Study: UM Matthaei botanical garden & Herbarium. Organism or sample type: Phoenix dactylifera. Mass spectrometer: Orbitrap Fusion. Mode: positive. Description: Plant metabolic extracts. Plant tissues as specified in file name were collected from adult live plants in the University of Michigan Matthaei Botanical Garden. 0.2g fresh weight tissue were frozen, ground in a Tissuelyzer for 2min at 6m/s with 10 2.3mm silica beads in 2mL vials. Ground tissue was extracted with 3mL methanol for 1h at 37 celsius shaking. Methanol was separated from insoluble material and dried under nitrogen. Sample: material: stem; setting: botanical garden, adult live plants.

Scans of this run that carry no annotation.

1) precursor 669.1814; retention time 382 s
104.9798:3,117.0678:4,218.1576:4,221.0803:100,329.0649:42
337.7928:6,337.8300:8,353.0618:5,395.0748:16,551.3032:4

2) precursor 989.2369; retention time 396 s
220.7622:4,221.0810:12,225.2301:4,329.0653:45,331.0805:100
337.7846:9,479.1342:11,527.1537:32,645.2018:4,651.9189:3
745.6902:8,780.4274:4

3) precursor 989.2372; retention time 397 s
221.0804:11,329.0648:38,331.0805:100,337.7723:5,337.8094:3
461.4532:2,479.1335:11,527.1535:27,745.6345:5,837.6113:2

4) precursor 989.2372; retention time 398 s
84.9710:2,160.8048:2,221.0804:9,241.0507:3,273.0862:3
273.7499:3,329.0640:32,330.0746:3,331.0803:100,337.7702:7
337.8103:5,341.3049:3,343.0811:4,479.1340:11,527.1552:27
731.2230:3,745.6567:6,950.5624:3

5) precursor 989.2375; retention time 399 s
100.1000:4,107.8465:4,199.0218:4,221.0806:10,329.0648:46
331.0804:100,337.7756:7,337.8213:15,397.9753:4,434.0640:5
479.1315:10,527.1522:33,547.7347:6,584.9316:5,635.9564:5
742.8403:5,774.3774:5,958.3290:5

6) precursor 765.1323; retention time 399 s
108.0162:3,165.0886:4,193.0859:5,195.0029:6,221.0802:100
301.0693:4,302.9041:3,303.0487:37,326.2558:4,337.7665:7
337.8028:10,337.8614:4,447.1167:4,745.5727:5

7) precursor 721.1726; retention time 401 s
64.0095:4,67.0158:5,214.8694:5,337.7235:12,337.7585:6
337.7842:6,338.0417:7,339.0486:20,405.1160:35,428.4651:7
457.8532:6,721.1697:100

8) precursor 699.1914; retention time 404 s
72.9134:4,76.9713:5,154.9066:4,221.0597:8,221.0803:100
278.3237:5,317.0657:21,337.7104:6,337.7475:12,337.7832:8
337.8724:5,395.2143:5,407.3727:5

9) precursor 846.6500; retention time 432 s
59.0498:100,115.1115:29,117.0910:10,119.9499:7,173.1533:27
273.1113:8,337.7877:12,337.8348:22,357.3025:7,471.1813:7
682.3988:7,745.5972:12,745.7112:12

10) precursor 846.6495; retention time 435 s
59.0498:100,110.0397:3,115.1118:25,117.0910:13,146.8997:3
173.1534:33,256.7688:3,487.0314:3,527.1429:4,552.6553:4
700.0960:4

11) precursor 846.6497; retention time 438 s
59.0498:100,101.0965:3,115.1117:26,117.0909:12,168.8266:2
173.1530:33,231.1954:4,273.9606:2,274.2609:2,286.9038:2
355.8427:2,358.0681:2,406.2235:2,524.6460:2

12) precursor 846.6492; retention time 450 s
59.0498:100,101.0963:4,115.1118:26,117.0910:15,173.1533:33
175.1328:3,231.1944:4
